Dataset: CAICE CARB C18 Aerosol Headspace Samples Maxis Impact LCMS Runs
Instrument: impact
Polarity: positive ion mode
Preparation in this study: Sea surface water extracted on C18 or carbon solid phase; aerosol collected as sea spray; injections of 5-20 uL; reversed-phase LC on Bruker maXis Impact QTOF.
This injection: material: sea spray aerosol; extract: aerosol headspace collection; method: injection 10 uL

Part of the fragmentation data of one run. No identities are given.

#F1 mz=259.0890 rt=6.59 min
```text
48.006[24]
98.975[95]
102.034[22]
104.052[49]
105.045[24]
116.986[42]
128.960[41]
129.045[71]
130.040[50]
131.061[100]
132.956[24]
133.062[49]
156.886[24]
157.022[28]
157.062[44]
158.085[24]
165.062[33]
170.001[28]
172.081[26]
177.005[28]
194.046[28]
195.116[23]
197.882[23]
198.876[26]
204.197[30]
208.034[25]
210.959[26]
212.200[24]
215.074[23]
218.126[26]
232.089[63]
232.140[22]
233.144[23]
241.139[22]
243.135[22]
257.193[25]
```

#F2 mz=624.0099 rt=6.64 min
```text
97.127[1]
229.930[1]
267.945[1]
287.959[1]
289.940[2]
290.935[1]
294.932[1]
309.950[1]
329.945[1]
331.955[2]
351.016[1]
351.956[2]
353.947[1]
371.964[2]
393.967[5]
395.958[2]
411.979[2]
413.976[3]
415.980[2]
416.962[2]
429.782[1]
455.990[3]
475.997[2]
477.004[1]
477.986[6]
478.994[1]
489.872[1]
519.987[1]
540.007[13]
541.009[3]
541.063[2]
542.027[1]
558.017[5]
559.022[1]
560.055[1]
622.029[100]
```

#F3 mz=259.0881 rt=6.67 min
```text
98.974[98]
102.995[45]
104.049[59]
116.987[41]
123.958[65]
131.065[68]
131.092[45]
133.075[43]
133.956[42]
134.091[47]
139.019[57]
143.958[55]
149.016[51]
151.072[49]
152.964[42]
155.060[51]
156.064[45]
157.066[100]
162.091[42]
166.011[45]
172.100[41]
172.118[52]
173.111[42]
177.876[47]
185.099[54]
188.106[41]
192.909[46]
192.967[45]
210.936[43]
216.050[44]
231.014[49]
231.072[44]
232.090[43]
241.127[51]
242.129[49]
257.171[42]
```

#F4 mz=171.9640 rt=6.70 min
```text
70.003[6]
78.998[11]
92.047[9]
104.045[14]
105.070[8]
110.954[8]
112.058[5]
119.059[8]
120.991[10]
123.940[8]
130.939[6]
131.061[37]
131.096[10]
131.970[9]
132.034[7]
132.067[100]
132.823[6]
132.963[6]
133.073[9]
139.006[17]
143.063[7]
145.073[18]
146.083[8]
148.989[6]
149.006[5]
153.026[5]
156.067[9]
158.083[9]
170.118[8]
```

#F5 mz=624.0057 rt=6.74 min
```text
125.991[1]
245.936[1]
247.934[2]
248.920[1]
267.945[1]
269.938[2]
311.938[1]
313.156[1]
329.964[1]
331.955[3]
333.955[1]
351.960[1]
352.951[1]
353.973[1]
373.955[1]
373.988[1]
391.972[1]
393.964[1]
395.957[1]
395.984[1]
413.975[2]
415.975[3]
455.986[1]
476.000[4]
477.988[5]
540.004[13]
541.008[2]
541.066[1]
558.017[6]
559.035[1]
622.029[100]
622.197[1]
```

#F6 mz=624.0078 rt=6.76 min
```text
125.990[1]
168.003[1]
204.982[1]
212.919[1]
245.947[1]
246.916[2]
287.944[1]
290.927[1]
290.978[1]
291.944[1]
292.922[1]
309.954[1]
331.963[2]
333.961[2]
351.955[2]
354.965[1]
393.977[3]
394.985[1]
413.989[2]
414.987[1]
415.974[3]
455.995[3]
456.999[1]
457.973[2]
475.994[4]
477.982[7]
540.002[11]
541.001[2]
542.004[1]
558.011[3]
558.018[2]
558.029[4]
602.063[1]
621.936[2]
622.029[100]
622.227[2]
```

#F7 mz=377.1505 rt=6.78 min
```text
54.926[9]
116.049[11]
117.980[9]
160.094[9]
194.902[11]
201.128[9]
205.963[9]
216.848[12]
223.029[9]
235.128[11]
245.111[11]
246.015[10]
247.133[11]
255.102[15]
256.059[12]
256.950[10]
260.055[9]
261.083[10]
273.155[10]
275.097[11]
281.157[9]
289.141[9]
291.116[10]
293.075[9]
294.012[15]
302.128[10]
305.073[10]
311.059[9]
317.142[69]
318.144[22]
320.080[10]
335.154[100]
336.167[19]
339.145[13]
353.162[25]
354.172[13]
```

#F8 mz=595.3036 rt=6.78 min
```text
128.955[12]
164.913[13]
173.011[14]
223.204[14]
228.987[16]
245.946[12]
256.164[12]
273.080[16]
293.156[17]
309.692[14]
310.308[14]
313.966[13]
317.147[45]
318.194[20]
319.125[12]
322.033[17]
323.157[16]
335.154[100]
336.172[30]
339.137[12]
348.128[18]
353.163[68]
365.998[15]
367.994[17]
399.138[16]
409.654[20]
417.845[16]
421.217[16]
431.109[15]
439.178[14]
455.102[20]
462.133[13]
463.155[13]
515.149[12]
535.043[14]
539.245[14]
```

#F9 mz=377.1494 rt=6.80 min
```text
91.076[18]
105.074[19]
123.878[17]
133.098[16]
133.944[18]
161.130[15]
183.945[19]
206.120[21]
213.131[18]
233.077[17]
245.223[17]
251.075[16]
253.073[16]
259.070[20]
261.084[18]
262.063[16]
264.130[16]
277.856[16]
279.106[21]
279.297[16]
293.010[16]
294.889[16]
294.920[16]
297.092[18]
309.059[19]
313.850[18]
315.193[23]
316.374[19]
317.144[100]
322.098[19]
335.070[16]
335.155[88]
336.154[33]
352.965[19]
353.164[38]
354.174[16]
```

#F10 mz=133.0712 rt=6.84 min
```text
81.034[11]
92.047[100]
93.054[27]
111.050[16]
117.053[11]
118.051[27]
131.062[31]
```

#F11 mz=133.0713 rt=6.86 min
```text
55.037[18]
70.031[14]
76.104[27]
76.958[13]
82.881[15]
83.934[19]
88.901[17]
91.040[19]
92.048[100]
92.068[17]
93.057[18]
93.072[24]
95.978[26]
106.061[20]
111.136[10]
112.908[19]
114.029[19]
117.060[14]
118.051[28]
119.056[18]
127.099[21]
131.059[37]
```

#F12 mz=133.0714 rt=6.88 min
```text
87.916[19]
91.039[31]
92.049[100]
93.047[17]
101.129[17]
116.046[18]
118.052[79]
118.848[17]
125.900[17]
131.059[70]
```
